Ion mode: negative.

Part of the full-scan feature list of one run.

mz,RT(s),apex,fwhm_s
261.816,394,1.7e1,5
460.654,394,1.2e1,7
216.824,395,1.9e1,10
360.717,396,2.6e1,15
216.820,396,1.8e1,12
188.880,396,1.6e1,27
440.670,396,1.4e1,11
321.750,396,1.2e1,8
148.895,397,2.6e1,20
454.675,397,1.6e1,9
174.858,397,1.5e1,18
217.820,398,2.3e1,21
418.780,398,2.1e1,9
184.884,398,1.7e1,17
180.858,398,1.2e1,7
671.558,399,1.5e1,7
743.531,401,9.1e0,11
258.821,402,2.1e1,17
166.884,402,1.6e1,5
178.841,402,1.5e1,12
309.775,403,2.7e1,7
318.743,403,1.7e1,7
440.713,403,1.1e1,6
190.881,404,2.8e1,15
102.932,404,2.6e1,9
363.718,404,2.3e1,8
404.708,404,1.6e1,12
294.794,404,1.5e1,5
100.928,404,1.3e1,16
180.936,404,8.0e0,8
202.886,405,2.4e1,7
216.821,405,2.2e1,8
401.789,405,1.9e1,11
557.629,405,1.3e1,12
507.610,405,1.1e1,7
298.787,406,2.7e1,8
142.889,406,2.3e1,16
316.858,406,1.4e1,6
317.759,406,1.3e1,7
319.747,407,2.0e1,8
363.712,407,2.0e1,5
214.827,407,1.8e1,9
259.813,407,1.7e1,6
187.884,408,2.0e1,7
237.866,408,1.7e1,7
601.594,408,1.2e1,8
246.930,409,2.5e1,26
342.843,410,1.9e1,11
142.892,411,2.7e1,15
244.851,411,2.5e1,16
102.936,411,2.3e1,8
129.932,411,9.1e0,7
318.753,412,1.9e1,5
453.669,412,1.2e1,8
358.717,414,2.3e1,9
502.693,414,9.1e0,12
184.883,415,1.9e1,17
430.778,415,1.8e1,6
174.894,415,1.7e1,6
192.883,415,1.1e1,6
145.892,416,2.5e1,16
414.736,416,1.7e1,7
187.877,416,1.2e1,7
219.827,416,1.0e1,6
236.863,417,1.3e1,9
180.934,417,1.0e1,11
438.670,419,1.2e1,9
262.811,420,2.2e1,19
188.881,420,1.6e1,9
549.589,420,1.1e1,9
243.856,421,1.5e1,7
187.881,421,1.3e1,19
524.690,421,7.1e0,7
166.884,422,2.6e1,12
342.848,422,2.1e1,24
446.691,422,2.1e1,10
220.822,423,2.7e1,8
137.004,423,2.3e1,70
250.938,423,2.2e1,13
401.796,423,2.2e1,39
444.661,423,1.8e1,8
216.824,423,1.7e1,15
631.577,423,1.6e1,9
442.656,423,1.5e1,8
450.661,424,2.1e1,5
318.747,424,1.9e1,9
102.929,425,2.0e1,9
634.609,425,1.4e1,10
206.871,425,1.3e1,9
214.826,426,1.4e1,9
503.719,426,1.2e1,5
451.666,429,1.4e1,11
243.808,429,1.2e1,5
643.579,429,1.1e1,7
332.763,430,1.4e1,10
410.739,430,1.2e1,8
344.844,431,2.7e1,5
174.890,431,2.0e1,9
651.633,431,7.7e0,8
214.821,432,1.8e1,9
